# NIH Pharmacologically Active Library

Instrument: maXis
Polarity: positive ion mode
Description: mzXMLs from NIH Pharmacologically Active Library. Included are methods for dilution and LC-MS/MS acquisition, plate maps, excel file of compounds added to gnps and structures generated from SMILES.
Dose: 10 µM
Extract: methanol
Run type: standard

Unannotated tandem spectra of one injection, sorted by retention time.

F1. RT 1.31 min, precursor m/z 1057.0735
{"ions": [[136.0733, 78], [441.9812, 20], [605.8116, 19], [644.6671, 19], [711.2797, 16], [755.6877, 16], [763.3234, 26], [790.0146, 17], [941.1342, 21], [943.9850, 100], [944.9825, 20], [945.9398, 17], [952.0223, 19], [1021.9081, 17]]}

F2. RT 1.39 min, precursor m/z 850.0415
{"ions": [[196.0924, 26], [352.9042, 22], [440.8357, 31], [500.8428, 31], [543.9651, 24], [550.9418, 22], [563.9744, 24], [675.9874, 29], [677.0076, 38], [680.2639, 25], [743.0203, 27], [807.9980, 100], [809.0124, 24], [810.0004, 28]]}

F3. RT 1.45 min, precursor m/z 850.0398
{"ions": [[175.9827, 39], [321.9334, 41], [448.1075, 31], [453.9492, 35], [508.7129, 33], [519.7938, 33], [544.9590, 30], [618.7893, 31], [621.6941, 34], [627.8134, 35], [644.7731, 33], [695.9791, 35], [807.9990, 100], [808.3974, 31]]}

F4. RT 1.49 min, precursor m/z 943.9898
{"ions": [[133.9875, 34], [134.0220, 29], [296.1170, 22], [470.7773, 19], [507.5063, 30], [574.7444, 23], [594.6839, 27], [643.6823, 32], [657.9556, 19], [750.0410, 19], [802.6357, 25], [835.6693, 22], [941.4323, 28], [943.9886, 100]]}

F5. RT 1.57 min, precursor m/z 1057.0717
{"ions": [[136.0727, 79], [137.0762, 12], [657.1642, 12], [727.5731, 12], [752.6977, 12], [772.7226, 16], [780.6994, 12], [789.9754, 18], [818.5762, 11], [823.5952, 14], [892.5738, 14], [910.7188, 11], [943.9943, 100], [944.9922, 58]]}

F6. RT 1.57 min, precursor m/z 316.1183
{"ions": [[51.9923, 64], [105.0382, 48], [126.0169, 68], [154.0099, 44], [154.0642, 44], [156.0147, 43], [161.8941, 40], [182.0920, 53], [197.0830, 86], [218.0618, 48], [225.0923, 45], [228.8947, 52], [242.9161, 45], [260.0580, 100]]}

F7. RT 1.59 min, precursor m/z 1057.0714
{"ions": [[136.0713, 100], [139.0008, 12], [270.8776, 15], [456.4165, 15], [479.8420, 12], [626.6768, 13], [743.6384, 17], [884.2858, 16], [922.0101, 14], [943.9904, 73], [944.0858, 13], [945.0037, 13], [945.9887, 13], [1022.0226, 14]]}

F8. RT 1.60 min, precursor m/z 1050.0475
{"ions": [[107.0296, 50], [129.0526, 100], [133.9805, 41], [218.9650, 52], [263.1985, 32], [267.1495, 42], [539.0879, 50], [636.8576, 30], [685.2927, 27], [756.5579, 30], [769.7819, 29], [824.6009, 26], [945.0400, 32], [1006.0441, 36]]}

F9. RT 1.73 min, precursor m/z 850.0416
{"ions": [[154.9920, 21], [208.7748, 23], [267.9958, 20], [269.8367, 20], [339.9234, 23], [440.8351, 18], [458.2848, 17], [465.7375, 17], [552.9892, 24], [564.7573, 17], [577.0699, 15], [677.7319, 25], [709.6398, 14], [808.0034, 100]]}

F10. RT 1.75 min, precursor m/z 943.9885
{"ions": [[107.9603, 33], [270.0003, 32], [484.8296, 28], [498.4887, 25], [507.4969, 34], [666.8584, 38], [669.7347, 18], [695.4907, 33], [737.7770, 22], [773.6522, 23], [850.3765, 24], [930.5574, 19], [941.5247, 20], [943.9935, 100]]}

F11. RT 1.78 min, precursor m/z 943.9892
{"ions": [[120.9904, 36], [373.1917, 30], [383.7860, 26], [495.8393, 20], [650.2432, 34], [690.7590, 44], [691.6538, 27], [709.6403, 35], [717.7759, 27], [774.9651, 24], [793.7000, 36], [891.7772, 17], [922.0161, 21], [943.9849, 100]]}

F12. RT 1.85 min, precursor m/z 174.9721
{"ions": [[88.0303, 62], [99.9140, 14], [120.9555, 62], [129.8679, 31], [138.9529, 73], [139.9506, 32], [140.8562, 36], [140.9531, 45], [149.9515, 46], [156.9692, 100], [157.9625, 35], [160.1238, 36]]}

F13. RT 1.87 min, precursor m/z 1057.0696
{"ions": [[72.0114, 13], [136.0715, 15], [137.0646, 21], [138.0566, 13], [436.8495, 13], [696.7411, 13], [749.6923, 16], [755.7100, 20], [795.6644, 15], [816.1583, 20], [943.9894, 100], [944.9664, 14], [945.0081, 27], [977.9229, 13]]}

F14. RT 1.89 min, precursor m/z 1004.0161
{"ions": [[136.0691, 21], [163.8463, 3], [520.7884, 23], [561.7726, 22], [584.7126, 30], [777.6497, 26], [859.6485, 28], [885.9385, 28], [904.9860, 15], [943.9969, 36], [944.0354, 100], [944.9844, 23], [945.3405, 13], [946.0015, 28]]}

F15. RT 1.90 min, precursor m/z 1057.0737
{"ions": [[136.0736, 100], [137.0808, 21], [138.0403, 15], [302.8542, 17], [431.9500, 17], [593.6357, 19], [675.2424, 20], [764.7373, 26], [807.6507, 19], [922.0102, 17], [943.9967, 83], [944.9600, 20], [945.0032, 36], [967.7534, 20]]}

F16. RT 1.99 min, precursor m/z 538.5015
{"ions": [[136.9759, 62], [250.9004, 34], [305.0332, 31], [335.0020, 59], [350.8837, 100], [362.8819, 31], [368.8821, 48], [368.9088, 42], [372.3115, 38], [381.0922, 32], [393.8329, 43], [395.4857, 51], [403.0501, 48], [423.4741, 56]]}

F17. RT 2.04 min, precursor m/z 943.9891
{"ions": [[270.2524, 19], [295.1519, 18], [400.7602, 21], [457.8976, 14], [498.4801, 19], [538.3997, 18], [610.2584, 16], [641.7495, 12], [651.8431, 12], [661.8773, 20], [673.3302, 21], [756.1202, 12], [892.5682, 16], [943.9922, 100]]}

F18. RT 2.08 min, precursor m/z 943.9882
{"ions": [[135.0056, 36], [252.7456, 37], [375.1713, 26], [537.7170, 22], [567.2352, 20], [610.7215, 27], [622.6831, 23], [645.2140, 38], [745.7852, 25], [794.3743, 28], [883.9973, 22], [920.5254, 21], [925.9745, 26], [943.9949, 100]]}

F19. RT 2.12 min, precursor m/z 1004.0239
{"ions": [[593.0885, 39], [625.7562, 27], [647.5820, 29], [648.8185, 15], [736.1409, 46], [792.1877, 30], [890.3345, 25], [903.9510, 25], [922.0233, 20], [943.9884, 100], [944.0530, 37], [944.9739, 22], [945.0227, 32], [1001.2277, 13]]}

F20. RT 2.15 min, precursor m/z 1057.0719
{"ions": [[132.9137, 18], [136.0696, 100], [139.0431, 16], [499.7119, 24], [632.8157, 19], [674.7203, 23], [678.9717, 19], [722.9955, 20], [923.0019, 17], [943.1506, 17], [943.9998, 47], [944.9825, 23], [949.3959, 16], [949.5124, 18]]}

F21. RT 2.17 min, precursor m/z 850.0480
{"ions": [[482.8772, 30], [484.8474, 33], [530.1094, 43], [583.9798, 38], [596.8263, 42], [675.9720, 41], [691.6489, 42], [697.0773, 29], [727.1600, 34], [788.3821, 32], [808.0133, 100], [808.1375, 30], [809.0317, 44], [810.0164, 43]]}

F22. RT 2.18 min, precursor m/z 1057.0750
{"ions": [[136.0713, 73], [137.0761, 16], [141.0286, 16], [141.0830, 19], [295.0834, 13], [485.3559, 17], [509.4361, 19], [588.7768, 16], [720.6051, 14], [764.1155, 14], [817.6484, 17], [938.5166, 13], [943.9904, 100], [947.0054, 19]]}

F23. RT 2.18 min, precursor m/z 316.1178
{"ions": [[118.1285, 44], [140.0141, 44], [142.0255, 38], [156.0147, 38], [164.9219, 51], [197.0818, 57], [198.0930, 38], [214.0449, 39], [216.9669, 40], [218.0442, 54], [227.9202, 43], [260.0632, 100], [273.0704, 42], [316.1165, 82]]}

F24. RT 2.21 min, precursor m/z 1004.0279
{"ions": [[120.9905, 42], [332.1595, 34], [401.4698, 29], [508.6727, 36], [519.4719, 42], [564.7863, 37], [611.7345, 45], [825.1100, 47], [828.3893, 22], [881.9971, 35], [938.1693, 32], [943.9953, 100], [944.4959, 45], [944.9866, 54]]}

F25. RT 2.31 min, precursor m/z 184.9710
{"ions": [[97.9638, 55], [98.9533, 42], [100.9392, 51], [100.9552, 36], [113.9604, 48], [114.9613, 35], [115.9665, 39], [116.9740, 63], [120.9547, 100], [138.9562, 43], [156.1415, 53], [168.9206, 43], [174.9829, 45], [176.9849, 51]]}

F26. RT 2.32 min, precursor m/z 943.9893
{"ions": [[132.9871, 35], [317.8716, 38], [390.1604, 49], [436.8202, 30], [512.7794, 38], [599.1040, 36], [677.9657, 38], [680.3051, 32], [697.6448, 50], [700.6815, 39], [824.9326, 35], [924.0057, 34], [943.9935, 89], [944.0025, 100]]}

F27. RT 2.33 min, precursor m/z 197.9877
{"ions": [[113.9604, 59], [116.9326, 65], [116.9761, 44], [120.9598, 72], [128.9508, 37], [134.9406, 29], [136.0760, 58], [138.9503, 100], [148.9489, 64], [156.9630, 68], [156.9983, 17], [157.0656, 28], [159.0701, 41], [174.9716, 59]]}

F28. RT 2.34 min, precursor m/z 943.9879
{"ions": [[309.3386, 15], [388.8095, 18], [399.3909, 26], [413.2443, 23], [449.8202, 20], [463.8974, 12], [590.2222, 21], [594.7522, 22], [612.6903, 20], [646.7718, 18], [731.6707, 15], [791.0004, 14], [798.0414, 18], [943.9804, 100]]}

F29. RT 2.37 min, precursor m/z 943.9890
{"ions": [[299.2628, 13], [427.0088, 24], [603.9619, 16], [631.9003, 17], [660.2095, 18], [671.6223, 12], [685.4133, 19], [686.7375, 13], [725.6692, 21], [733.8150, 20], [759.0298, 13], [914.4839, 14], [918.9977, 16], [943.9829, 100]]}

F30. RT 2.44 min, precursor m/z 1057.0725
{"ions": [[47.0070, 23], [134.9660, 19], [136.0718, 32], [137.0732, 19], [386.8179, 20], [403.0424, 27], [572.9467, 18], [588.4918, 23], [779.0541, 17], [840.2899, 20], [933.6568, 15], [943.9937, 100], [944.9926, 37], [946.0193, 15]]}

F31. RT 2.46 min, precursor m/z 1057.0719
{"ions": [[78.9315, 42], [134.9962, 28], [136.0741, 100], [140.0730, 26], [357.2361, 28], [441.2495, 27], [501.0611, 27], [522.1838, 32], [844.6580, 23], [882.4998, 26], [943.9962, 99], [944.9950, 56], [947.0388, 31], [961.9361, 23]]}

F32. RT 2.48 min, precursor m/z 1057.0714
{"ions": [[136.0721, 35], [137.0809, 11], [300.0517, 19], [308.0584, 13], [342.9323, 12], [599.9034, 13], [607.5228, 15], [701.0084, 12], [831.1356, 10], [870.6958, 10], [943.9864, 100], [944.9928, 15], [945.9758, 13], [1018.7042, 18]]}

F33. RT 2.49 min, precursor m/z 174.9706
{"ions": [[92.9010, 42], [92.9240, 15], [134.9407, 39], [138.9494, 41], [139.9529, 43], [154.8980, 48], [156.9609, 100], [156.9809, 38], [170.9601, 46]]}

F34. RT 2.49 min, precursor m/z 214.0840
{"ions": [[114.9059, 19], [136.0796, 100], [160.9054, 41], [161.9777, 46], [179.9845, 33]]}

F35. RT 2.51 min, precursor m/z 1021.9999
{"ions": [[283.1643, 35], [385.9926, 45], [549.8445, 28], [565.5295, 32], [660.9767, 32], [669.8540, 44], [696.7308, 28], [712.1777, 29], [784.2913, 55], [830.7172, 32], [890.8094, 47], [944.0168, 100], [945.0042, 30], [1001.9392, 47]]}

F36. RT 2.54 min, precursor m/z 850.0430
{"ions": [[92.0321, 39], [413.1398, 43], [431.9506, 51], [477.9349, 41], [527.7983, 41], [543.9706, 100], [638.4719, 46], [643.8091, 37], [675.9832, 43], [695.7019, 50], [769.4407, 39], [807.9177, 36], [807.9945, 78], [808.9753, 40]]}

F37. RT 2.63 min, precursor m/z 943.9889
{"ions": [[259.0878, 76], [301.0936, 67], [333.8483, 53], [371.9699, 88], [500.9315, 64], [554.7836, 76], [561.7580, 81], [603.6921, 57], [606.3799, 100], [614.7605, 48], [693.6548, 53], [709.3857, 55], [813.0331, 52], [922.0182, 78]]}

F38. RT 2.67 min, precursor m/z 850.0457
{"ions": [[76.0406, 39], [237.9412, 34], [252.9795, 46], [301.9509, 39], [339.9275, 36], [432.9186, 38], [482.7591, 42], [567.4905, 40], [599.6743, 46], [722.1769, 55], [789.9813, 33], [807.7527, 40], [807.8658, 41], [807.9938, 100]]}

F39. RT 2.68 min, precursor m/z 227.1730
{"ions": [[49.9447, 12], [73.8899, 8], [87.0247, 9], [96.0759, 11], [114.0911, 100], [115.0959, 11], [115.1129, 2], [116.1038, 9], [120.9511, 9], [127.9290, 8], [134.8529, 2], [138.9585, 5], [156.9734, 10], [166.9526, 7]]}

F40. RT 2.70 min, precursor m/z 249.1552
{"ions": [[72.0638, 12], [136.0735, 100], [136.0971, 12], [137.0744, 12], [138.0754, 14], [143.0688, 15], [144.9366, 7], [152.0377, 9], [173.9345, 2], [175.1046, 9]]}

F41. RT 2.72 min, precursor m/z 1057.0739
{"ions": [[136.0745, 84], [533.7079, 16], [534.8719, 22], [562.9189, 16], [601.8643, 21], [634.6441, 16], [722.8130, 17], [758.3160, 16], [944.0058, 100], [944.9522, 28], [945.0090, 21], [945.9968, 27], [1021.9331, 21], [1037.8124, 36]]}

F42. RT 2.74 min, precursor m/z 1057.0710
{"ions": [[48.9969, 18], [136.0735, 71], [448.7648, 19], [477.7426, 19], [522.0605, 17], [627.8979, 18], [669.0497, 16], [725.6412, 16], [770.7041, 16], [786.6835, 21], [922.0113, 18], [923.8842, 16], [943.9902, 100], [945.0001, 31]]}

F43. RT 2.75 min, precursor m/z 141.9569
{"ions": [[91.0541, 31], [92.0606, 40], [100.0771, 29], [103.0498, 36], [104.0541, 27], [105.0476, 44], [105.0680, 23], [115.0549, 100], [116.0593, 71], [117.0671, 58], [118.0719, 34], [128.0527, 45], [129.0615, 22], [130.0788, 23]]}

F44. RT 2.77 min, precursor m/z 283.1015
{"ions": [[91.0535, 35], [92.0587, 11], [103.0505, 11], [105.0710, 12], [115.0514, 40], [116.0607, 40], [119.0909, 12], [129.0675, 30], [131.0839, 100], [132.0909, 23], [135.0284, 10], [147.0287, 11], [165.0724, 18], [175.8560, 11]]}

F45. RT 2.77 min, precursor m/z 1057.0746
{"ions": [[107.9686, 11], [114.0985, 14], [136.0697, 47], [138.9984, 17], [595.5234, 15], [608.7543, 12], [729.8940, 14], [773.7463, 17], [826.8884, 12], [833.7824, 13], [840.3184, 13], [943.9909, 100], [944.9916, 24], [946.0251, 11]]}

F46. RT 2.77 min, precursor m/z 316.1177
{"ions": [[104.9538, 38], [107.0444, 46], [115.0509, 44], [116.1058, 40], [117.0665, 47], [130.0811, 63], [141.0191, 55], [150.9817, 39], [154.0123, 100], [157.0655, 67], [176.9001, 43], [194.9178, 43], [216.0471, 42], [232.9142, 42]]}

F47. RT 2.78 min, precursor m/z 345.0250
{"ions": [[107.9706, 44], [116.0651, 49], [129.0683, 47], [130.0674, 38], [131.0866, 45], [171.0146, 39], [185.0611, 39], [229.0663, 39], [238.0884, 37], [253.1110, 38], [260.9788, 100], [261.9824, 89], [262.9880, 52], [310.1387, 48]]}

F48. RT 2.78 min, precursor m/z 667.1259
{"ions": [[140.0305, 11], [207.0944, 13], [227.0058, 10], [236.9931, 24], [250.9471, 17], [251.0076, 17], [254.9784, 41], [256.9722, 40], [283.1035, 23], [287.7881, 11], [297.0000, 100], [298.0035, 14], [298.9960, 67], [299.9893, 12]]}

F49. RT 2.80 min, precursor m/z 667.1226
{"ions": [[210.9886, 9], [251.0150, 11], [251.0518, 10], [253.0000, 7], [254.9787, 39], [255.9826, 11], [256.9778, 31], [280.9778, 7], [283.1009, 30], [297.0005, 100], [298.0041, 15], [298.9939, 34], [299.9987, 8], [300.9968, 15]]}

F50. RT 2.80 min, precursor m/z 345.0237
{"ions": [[129.0751, 53], [149.0849, 56], [153.0726, 57], [174.0893, 50], [192.1929, 55], [195.0706, 53], [199.1111, 52], [214.9893, 60], [215.0895, 60], [260.9802, 100], [262.9790, 70], [268.1100, 93], [287.1098, 84], [310.1406, 96]]}

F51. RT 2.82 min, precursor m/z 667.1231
{"ions": [[160.8221, 9], [223.1763, 9], [251.0149, 22], [254.9775, 45], [255.9833, 10], [256.9743, 29], [257.1086, 9], [283.1035, 24], [294.9888, 10], [297.0020, 100], [298.0050, 12], [298.9964, 57], [299.9964, 11], [300.9916, 9]]}

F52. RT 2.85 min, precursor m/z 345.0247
{"ions": [[102.0905, 28], [108.0886, 21], [123.1169, 31], [165.0728, 22], [169.8351, 22], [199.0804, 23], [202.0769, 27], [255.1480, 22], [260.9807, 100], [263.9820, 28], [269.1084, 26], [300.2762, 27], [310.1406, 63], [311.1445, 21]]}

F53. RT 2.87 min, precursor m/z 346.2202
{"ions": [[91.0494, 45], [111.0451, 56], [123.1125, 49], [129.0707, 42], [131.0866, 50], [165.0856, 45], [223.0011, 45], [226.1210, 45], [244.0687, 56], [260.9793, 100], [261.9892, 59], [262.9827, 58], [310.1466, 48], [328.1565, 50]]}

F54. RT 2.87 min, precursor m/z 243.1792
{"ions": [[95.0583, 6], [102.0441, 15], [102.0911, 100], [123.0441, 13], [123.1197, 31], [128.1058, 20], [131.0845, 18], [144.9175, 18], [148.1122, 20], [152.1017, 18], [176.9189, 7], [194.9375, 14], [198.9317, 15], [227.0887, 17]]}

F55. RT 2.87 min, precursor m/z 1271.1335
{"ions": [[159.8167, 8], [181.0195, 8], [343.1316, 7], [348.9111, 10], [348.9632, 13], [350.1339, 100], [351.1389, 50], [352.1401, 14], [352.9268, 7], [353.9895, 7], [370.1569, 7], [596.6322, 8], [900.5908, 7], [1098.8115, 7]]}

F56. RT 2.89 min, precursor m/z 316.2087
{"ions": [[102.0944, 30], [115.0361, 39], [116.1071, 35], [119.0867, 37], [124.1593, 40], [154.0717, 38], [159.0669, 100], [170.0453, 44], [184.9738, 30], [197.0798, 45], [238.0948, 34], [253.1537, 38], [261.0638, 34], [263.0566, 46]]}

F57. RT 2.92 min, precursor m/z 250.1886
{"ions": [[99.9835, 40], [110.0926, 41], [116.1062, 100], [119.0171, 59], [136.0690, 45], [145.0468, 29], [152.9914, 37], [167.0759, 58], [182.0786, 29], [185.8744, 37], [198.1854, 40], [202.1079, 35], [209.1058, 51], [215.1441, 46]]}

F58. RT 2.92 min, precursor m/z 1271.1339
{"ions": [[169.0499, 8], [229.1869, 12], [272.9881, 10], [299.2384, 11], [302.1791, 8], [319.7515, 8], [349.1375, 8], [350.1323, 100], [350.1908, 9], [350.3323, 8], [351.1451, 53], [695.9580, 13], [860.5234, 9], [1046.9636, 8]]}

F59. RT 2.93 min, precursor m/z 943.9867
{"ions": [[372.1158, 27], [436.8742, 18], [563.9869, 22], [611.8080, 34], [647.8902, 26], [648.7467, 38], [700.2072, 36], [715.7881, 17], [720.0600, 22], [784.0397, 18], [806.8022, 16], [866.6359, 17], [923.4671, 25], [943.9735, 100]]}

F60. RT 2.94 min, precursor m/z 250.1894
{"ions": [[46.9224, 31], [59.9004, 45], [102.0916, 94], [116.1031, 100], [122.0678, 38], [123.1158, 81], [128.1023, 36], [136.0759, 37], [142.1251, 31], [161.9143, 42], [161.9498, 42], [172.1044, 31], [178.8992, 36], [202.0994, 32]]}

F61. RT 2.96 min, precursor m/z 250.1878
{"ions": [[93.0679, 38], [102.0895, 98], [116.1062, 100], [117.1118, 34], [121.1043, 40], [123.1212, 44], [128.1091, 47], [136.0690, 35], [137.9561, 37], [145.0444, 49], [156.9708, 41], [185.0098, 33], [198.9272, 41], [234.9379, 37]]}

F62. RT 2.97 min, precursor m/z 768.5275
{"ions": [[102.0852, 38], [109.1257, 30], [128.1091, 38], [162.0739, 37], [184.1675, 54], [184.1877, 43], [202.1051, 42], [302.1826, 33], [325.2238, 33], [385.2631, 37], [420.3754, 32], [467.3457, 28], [556.7216, 28], [768.5269, 100]]}

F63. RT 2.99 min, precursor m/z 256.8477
{"ions": [[45.0691, 15], [95.0854, 15], [102.0919, 100], [117.1356, 11], [123.1152, 37], [124.1172, 17], [126.0494, 9], [128.1072, 14], [159.0451, 11], [168.0861, 12], [202.1078, 19], [203.1199, 9], [228.1126, 12], [233.1423, 12]]}

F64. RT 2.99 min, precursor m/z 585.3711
{"ions": [[99.0425, 58], [102.0888, 100], [110.1011, 57], [198.9373, 37], [224.0336, 40], [244.8871, 54], [308.9220, 43], [328.2174, 47], [359.0027, 48], [385.2686, 47], [398.8261, 54], [470.8811, 44], [560.8672, 41], [565.9602, 37]]}

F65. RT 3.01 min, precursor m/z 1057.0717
{"ions": [[135.0031, 26], [136.0730, 62], [137.0483, 23], [241.1018, 29], [272.0912, 29], [301.2113, 18], [536.8445, 21], [621.0197, 20], [683.2574, 24], [743.5412, 19], [762.6970, 28], [828.6702, 22], [943.9910, 100], [944.9864, 41]]}

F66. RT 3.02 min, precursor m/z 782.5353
{"ions": [[145.0780, 69], [185.1669, 69], [215.1238, 63], [400.2942, 63], [401.2306, 100], [433.7682, 71], [467.7635, 63], [541.7905, 79], [553.2380, 92], [623.3929, 87], [640.7366, 69], [682.0717, 75], [682.4668, 58], [703.6935, 56]]}

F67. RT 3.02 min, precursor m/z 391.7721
{"ions": [[66.0348, 23], [95.0873, 54], [116.1075, 35], [123.1169, 41], [149.0231, 29], [156.9285, 32], [175.9644, 36], [176.1334, 16], [202.1088, 100], [203.1110, 25], [217.1224, 36], [238.0672, 34], [316.2202, 29], [317.1801, 23]]}

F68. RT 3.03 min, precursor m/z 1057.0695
{"ions": [[136.0723, 63], [192.0138, 26], [246.1185, 22], [261.8184, 22], [355.0499, 23], [356.0670, 21], [454.1191, 21], [524.8342, 27], [812.6251, 25], [841.8200, 24], [865.8748, 22], [914.5977, 22], [943.9758, 100], [944.1351, 27]]}

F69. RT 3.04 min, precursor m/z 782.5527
{"ions": [[116.1059, 100], [123.1146, 36], [145.0517, 40], [200.9834, 49], [202.1052, 36], [316.8540, 40], [352.1492, 34], [385.2754, 45], [399.2862, 53], [402.1920, 49], [536.7615, 38], [622.2355, 33], [773.7580, 43], [782.5432, 35]]}

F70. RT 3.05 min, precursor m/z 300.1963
{"ions": [[99.0409, 78], [102.0884, 32], [115.0377, 53], [123.1179, 44], [124.1223, 43], [125.1282, 31], [143.0911, 70], [145.0485, 66], [159.0589, 58], [202.1051, 100], [216.1173, 53], [217.1196, 50], [227.1343, 56], [228.1250, 54]]}

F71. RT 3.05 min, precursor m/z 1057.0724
{"ions": [[60.9541, 35], [122.9138, 32], [134.0313, 35], [136.0703, 100], [171.0591, 29], [265.7885, 31], [391.2861, 28], [540.2584, 39], [670.8591, 30], [713.6926, 35], [871.7247, 32], [896.7424, 29], [943.9899, 89], [945.0086, 30]]}

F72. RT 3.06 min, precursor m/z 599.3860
{"ions": [[50.0292, 44], [116.1103, 62], [123.1147, 89], [128.1053, 50], [146.0627, 56], [179.0832, 55], [184.1674, 50], [198.1885, 43], [216.1234, 60], [228.1248, 64], [299.2020, 52], [326.9063, 46], [499.3208, 53], [599.3840, 100]]}

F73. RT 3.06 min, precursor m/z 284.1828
{"ions": [[65.9217, 13], [69.9089, 14], [99.0417, 36], [101.0219, 16], [123.1171, 67], [126.0539, 11], [128.1070, 12], [144.1064, 13], [145.0485, 100], [147.0555, 14], [156.0935, 12], [202.1070, 85], [203.1078, 14], [245.1456, 12]]}

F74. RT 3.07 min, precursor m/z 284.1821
{"ions": [[95.0829, 9], [99.0437, 27], [101.0196, 12], [102.0898, 28], [115.0602, 8], [123.1167, 22], [126.0575, 8], [143.0940, 20], [145.0481, 100], [146.0501, 10], [202.1058, 86], [203.1098, 8], [227.1344, 10], [245.1426, 7]]}

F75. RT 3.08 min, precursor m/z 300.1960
{"ions": [[63.0637, 35], [99.0397, 35], [102.0871, 49], [103.0559, 35], [123.1128, 65], [144.1230, 36], [145.0496, 55], [152.9004, 56], [159.0626, 65], [167.9184, 35], [178.9872, 38], [191.9586, 40], [202.1067, 100], [216.1277, 54]]}

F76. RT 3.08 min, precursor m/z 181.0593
{"ions": [[47.9892, 13], [97.9698, 20], [113.9626, 20], [114.8461, 19], [121.0400, 100], [122.0392, 24], [140.0518, 21], [152.0611, 22], [153.0531, 19], [169.0164, 21], [175.0204, 12], [177.0459, 23], [178.0630, 21], [179.0751, 37]]}

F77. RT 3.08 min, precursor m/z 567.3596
{"ions": [[124.8767, 18], [146.0506, 27], [154.0223, 19], [202.1045, 100], [203.1078, 20], [246.8314, 25], [251.9991, 20], [323.8758, 20], [324.2130, 30], [334.7037, 19], [390.4083, 20], [486.2885, 35], [487.2786, 22], [567.3612, 42]]}

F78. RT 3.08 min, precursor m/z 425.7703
{"ions": [[102.0883, 21], [123.1146, 34], [141.1445, 16], [184.1307, 63], [202.1062, 100], [203.1073, 20], [204.1107, 22], [228.1166, 18], [255.0733, 17], [284.6842, 21], [285.6913, 14], [286.1732, 19], [324.2185, 19], [367.2510, 19]]}

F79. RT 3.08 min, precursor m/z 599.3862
{"ions": [[102.0883, 47], [115.0403, 61], [116.1017, 48], [123.9376, 47], [202.1047, 64], [216.1218, 58], [228.1156, 47], [302.2035, 52], [323.8793, 55], [324.2054, 100], [507.1297, 52], [567.3364, 59], [567.4100, 48], [599.3943, 64]]}

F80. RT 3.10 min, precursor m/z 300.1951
{"ions": [[99.0449, 59], [100.0413, 22], [101.0260, 22], [102.0895, 84], [107.0316, 21], [110.0978, 24], [115.0388, 36], [123.1154, 100], [124.1170, 21], [144.0627, 21], [145.0486, 74], [159.0648, 42], [202.1070, 67], [202.1362, 29]]}

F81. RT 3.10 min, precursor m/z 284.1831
{"ions": [[95.0814, 9], [101.0247, 13], [102.0943, 17], [109.1091, 10], [123.1151, 30], [126.0917, 10], [143.0912, 25], [145.0475, 100], [156.1116, 10], [170.0788, 9], [202.1056, 57], [227.1358, 9], [229.0001, 9], [246.1249, 10]]}

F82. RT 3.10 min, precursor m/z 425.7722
{"ions": [[102.0889, 17], [109.0301, 14], [123.1157, 40], [124.1167, 15], [145.0474, 26], [156.1017, 15], [184.1301, 18], [202.1058, 100], [203.1130, 30], [217.1310, 14], [263.8963, 14], [285.1784, 15], [328.2242, 23], [407.2807, 14]]}

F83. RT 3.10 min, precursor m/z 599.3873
{"ions": [[102.0888, 92], [115.0359, 42], [123.1216, 41], [129.1090, 37], [159.0658, 54], [162.0105, 38], [167.1582, 39], [216.1219, 68], [242.1456, 53], [298.2015, 65], [299.2245, 54], [302.1978, 78], [416.2595, 48], [599.3813, 100]]}

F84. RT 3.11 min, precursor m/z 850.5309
{"ions": [[63.8947, 34], [166.1561, 38], [202.1031, 29], [213.1576, 32], [245.1499, 32], [288.9237, 27], [324.2374, 27], [460.9862, 32], [612.9352, 29], [728.4213, 27], [768.4802, 62], [786.0082, 42], [807.9863, 58], [850.5294, 100]]}

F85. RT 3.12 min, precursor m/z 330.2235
{"ions": [[105.0660, 41], [114.9463, 36], [115.0406, 32], [116.1062, 100], [121.0407, 29], [121.0911, 38], [124.1148, 35], [152.9495, 32], [173.0562, 31], [181.0514, 33], [203.0484, 31], [214.9164, 37], [253.1978, 34], [259.8798, 31]]}

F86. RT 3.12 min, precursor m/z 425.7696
{"ions": [[121.0670, 23], [123.1183, 35], [145.0468, 19], [157.0980, 21], [184.1282, 24], [187.1003, 21], [202.1077, 100], [206.2060, 18], [228.7803, 20], [285.1753, 34], [313.1974, 23], [346.4167, 21], [367.2508, 19], [397.7414, 20]]}

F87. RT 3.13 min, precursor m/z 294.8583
{"ions": [[66.0056, 41], [99.0455, 98], [102.0892, 96], [123.1168, 57], [126.0515, 41], [145.0480, 81], [156.1042, 37], [159.0634, 53], [202.1058, 100], [216.1174, 50], [221.1383, 37], [224.8892, 37], [227.1359, 74], [245.1444, 38]]}

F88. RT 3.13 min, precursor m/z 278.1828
{"ions": [[93.0698, 57], [95.0873, 51], [99.0396, 58], [99.0543, 51], [102.0912, 57], [123.1115, 49], [147.0553, 53], [156.0992, 49], [159.0600, 52], [163.1069, 53], [170.1100, 66], [202.1017, 91], [216.9390, 100], [247.0814, 57]]}

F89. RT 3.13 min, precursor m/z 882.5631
{"ions": [[123.1168, 39], [159.0700, 32], [163.0433, 31], [166.1536, 34], [216.1242, 100], [242.1505, 32], [298.1926, 52], [302.2171, 31], [324.2338, 39], [355.0384, 44], [386.2817, 32], [556.8624, 41], [581.8712, 38], [882.5701, 78]]}

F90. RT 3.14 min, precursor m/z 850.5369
{"ions": [[156.9434, 29], [165.9253, 23], [183.1114, 25], [286.1865, 30], [314.0504, 40], [333.0487, 26], [355.0309, 25], [367.1755, 27], [480.9413, 24], [485.2811, 36], [555.1400, 38], [608.8723, 38], [768.4407, 28], [808.0027, 100]]}

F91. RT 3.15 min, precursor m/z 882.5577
{"ions": [[116.8642, 38], [123.1190, 43], [203.1083, 41], [242.1387, 42], [285.1687, 41], [298.1974, 34], [372.0121, 36], [385.2665, 69], [385.2902, 38], [443.0698, 41], [468.7839, 40], [584.7940, 36], [584.9625, 38], [882.5684, 100]]}
